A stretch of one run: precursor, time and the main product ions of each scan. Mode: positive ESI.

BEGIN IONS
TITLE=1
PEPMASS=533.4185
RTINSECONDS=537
533.420 100
531.359 15
531.327 12
531.237 12
516.404 14
515.432 20
497.401 15
441.331 11
275.132 14
264.201 11
262.239 11
233.165 16
109.104 20
95.083 37
END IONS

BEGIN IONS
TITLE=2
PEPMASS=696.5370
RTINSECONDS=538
696.536 100
694.520 2
693.552 2
563.368 6
563.317 3
429.277 3
389.267 4
351.281 3
305.876 2
264.263 3
228.816 3
186.138 3
181.145 3
175.117 4
END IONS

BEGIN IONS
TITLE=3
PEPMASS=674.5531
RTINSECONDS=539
656.506 11
524.450 12
390.325 10
338.207 16
323.277 16
310.327 10
255.244 16
254.247 63
254.184 14
227.221 19
226.216 100
223.124 12
199.173 11
198.181 58
END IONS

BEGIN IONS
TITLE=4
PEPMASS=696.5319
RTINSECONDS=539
696.528 100
693.526 10
445.275 7
437.212 6
429.254 6
401.205 5
389.253 5
249.250 5
229.207 6
213.134 6
188.125 5
172.125 6
117.073 5
99.049 6
END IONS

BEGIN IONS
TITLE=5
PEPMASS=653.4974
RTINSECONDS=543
424.291 15
389.390 17
379.276 16
372.250 27
371.240 100
371.178 17
339.289 20
313.209 34
294.206 21
262.252 21
255.154 19
179.147 21
165.161 21
160.093 20
END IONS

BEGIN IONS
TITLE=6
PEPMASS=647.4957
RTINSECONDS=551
647.497 9
407.274 8
349.269 7
291.218 6
255.230 8
234.181 13
233.176 13
228.207 24
227.198 100
227.116 8
175.137 10
173.151 26
171.134 8
117.087 15
END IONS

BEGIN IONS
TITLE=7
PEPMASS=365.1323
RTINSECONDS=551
365.131 100
247.160 4
131.088 6
END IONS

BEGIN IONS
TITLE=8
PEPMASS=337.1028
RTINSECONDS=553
322.325 49
177.139 74
135.116 41
133.075 100
END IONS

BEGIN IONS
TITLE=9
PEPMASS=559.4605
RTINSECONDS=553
494.827 12
294.211 17
284.275 12
283.284 13
283.254 27
282.246 14
279.217 14
261.220 14
256.236 15
228.205 20
227.194 100
199.179 12
171.139 61
161.117 19
END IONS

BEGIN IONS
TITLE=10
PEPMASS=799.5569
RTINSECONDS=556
799.555 100
797.632 13
797.576 18
797.489 8
796.624 26
796.540 8
795.628 7
601.388 7
574.364 8
573.366 10
515.338 6
228.205 5
227.203 25
199.172 7
END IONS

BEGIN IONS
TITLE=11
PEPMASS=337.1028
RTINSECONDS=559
337.101 100
335.272 9
321.314 8
320.291 7
149.063 10
91.059 9
81.065 17
END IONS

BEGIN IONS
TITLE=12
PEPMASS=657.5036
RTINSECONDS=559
657.497 100
655.499 10
639.567 7
633.425 7
582.609 8
338.256 8
319.223 11
309.278 8
301.193 8
289.244 7
189.101 9
175.136 7
165.166 7
118.958 9
END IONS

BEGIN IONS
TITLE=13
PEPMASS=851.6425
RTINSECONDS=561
851.654 5
807.986 8
387.309 4
311.299 6
284.265 8
283.265 36
256.235 13
255.230 100
255.150 4
228.202 16
227.199 64
200.178 5
199.167 29
199.129 4
END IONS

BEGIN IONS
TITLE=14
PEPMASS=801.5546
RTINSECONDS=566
801.565 100
799.563 8
798.472 5
797.648 5
741.553 5
741.500 5
545.343 4
329.161 5
256.172 4
252.268 4
248.168 6
210.158 4
203.178 5
177.116 6
END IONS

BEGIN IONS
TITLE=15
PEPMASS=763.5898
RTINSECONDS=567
573.489 5
339.298 6
312.293 10
311.292 36
283.268 8
257.238 6
256.234 19
255.230 100
255.174 7
228.204 13
227.200 85
227.168 17
199.165 5
171.139 40
END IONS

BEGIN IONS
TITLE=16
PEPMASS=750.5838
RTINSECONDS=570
750.593 100
748.651 8
748.540 9
748.503 8
711.921 9
469.323 10
414.274 10
342.076 12
329.204 8
275.173 9
255.233 9
227.203 21
173.149 8
101.059 18
END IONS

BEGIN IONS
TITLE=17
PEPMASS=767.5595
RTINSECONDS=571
767.563 100
764.596 2
764.529 1
697.527 1
485.319 1
485.282 2
310.292 1
283.234 2
256.233 2
255.232 3
228.203 3
227.200 3
227.179 2
199.174 2
END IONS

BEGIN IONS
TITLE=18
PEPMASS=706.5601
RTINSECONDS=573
706.554 100
580.991 7
425.309 9
366.143 7
365.137 18
349.252 10
296.229 8
291.204 9
233.169 13
175.130 31
173.157 18
173.103 9
117.090 30
115.112 17
END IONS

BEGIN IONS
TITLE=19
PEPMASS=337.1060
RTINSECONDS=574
337.281 8
337.103 100
337.015 6
END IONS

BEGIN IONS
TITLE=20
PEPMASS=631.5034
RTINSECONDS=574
631.503 9
629.479 5
313.274 3
283.265 6
283.235 4
256.239 12
255.232 100
228.204 24
227.204 97
227.130 5
199.167 5
END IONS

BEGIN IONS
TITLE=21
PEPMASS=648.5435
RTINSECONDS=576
648.542 100
646.545 23
646.438 19
601.462 25
399.211 22
339.263 19
337.116 45
337.052 19
311.293 41
283.262 23
255.234 47
227.199 89
227.167 19
171.138 23
END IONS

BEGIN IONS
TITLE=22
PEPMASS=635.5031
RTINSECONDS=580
633.570 15
633.491 18
619.518 20
619.486 21
618.519 28
617.517 100
354.270 15
353.269 47
339.289 65
295.178 14
279.228 32
233.225 21
227.137 14
169.154 17
END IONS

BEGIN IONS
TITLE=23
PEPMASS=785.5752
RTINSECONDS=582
785.570 100
783.569 30
783.522 19
782.603 8
781.376 5
653.462 5
557.364 7
529.329 7
501.295 5
485.340 5
469.309 6
431.234 6
319.134 7
235.152 5
END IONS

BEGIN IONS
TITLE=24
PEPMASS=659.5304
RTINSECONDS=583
657.531 79
657.491 100
657.459 72
657.362 28
657.263 22
377.286 25
375.252 21
341.326 30
320.232 29
319.225 32
311.244 24
283.272 31
263.219 24
222.054 34
END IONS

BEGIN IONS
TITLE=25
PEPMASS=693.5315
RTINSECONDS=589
693.534 100
691.574 7
691.412 9
689.476 6
632.492 6
411.280 6
382.957 7
353.220 8
301.209 6
292.148 6
171.148 7
139.151 6
115.110 7
83.062 7
END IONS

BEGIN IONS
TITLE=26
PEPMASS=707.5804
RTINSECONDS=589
707.589 100
705.549 14
698.120 8
644.521 10
570.332 7
366.113 7
365.118 12
353.239 10
339.292 9
331.238 8
315.154 7
243.107 8
175.111 10
117.091 14
END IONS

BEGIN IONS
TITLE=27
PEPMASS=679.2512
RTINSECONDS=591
677.586 8
677.547 11
567.493 6
561.402 6
540.882 10
393.258 6
373.918 6
366.132 17
366.022 9
365.135 100
338.097 14
337.099 33
243.101 7
175.132 6
END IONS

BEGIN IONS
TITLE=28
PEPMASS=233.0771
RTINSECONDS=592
233.077 100
80.940 25
END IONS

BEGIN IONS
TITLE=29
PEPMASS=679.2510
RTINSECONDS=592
677.573 6
677.428 8
548.402 8
519.305 6
367.133 13
366.137 33
365.135 100
365.086 19
341.305 6
339.079 6
338.115 9
337.106 28
337.030 6
177.106 6
END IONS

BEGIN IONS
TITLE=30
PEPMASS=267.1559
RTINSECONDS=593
267.153 100
250.150 9
234.206 13
END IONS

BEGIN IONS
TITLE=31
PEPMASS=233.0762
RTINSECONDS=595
233.080 100
173.998 7
167.818 2
END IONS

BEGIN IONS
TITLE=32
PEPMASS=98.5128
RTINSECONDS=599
96.003 31
90.928 19
89.961 28
88.002 23
87.006 100
86.987 23
END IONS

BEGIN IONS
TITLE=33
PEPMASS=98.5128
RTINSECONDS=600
96.004 100
90.948 63
85.940 51
74.940 40
END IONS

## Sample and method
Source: Homo sapiens
MS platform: maXis
Preparation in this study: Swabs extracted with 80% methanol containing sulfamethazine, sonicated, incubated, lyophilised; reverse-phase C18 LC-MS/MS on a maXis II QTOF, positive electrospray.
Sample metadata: method: reverse phase C18, positive ESI, maXis II; extract: 80% methanol; treatment: decomposition of donor body outdoors; clinical group: deceased; material: skin swab
Dataset: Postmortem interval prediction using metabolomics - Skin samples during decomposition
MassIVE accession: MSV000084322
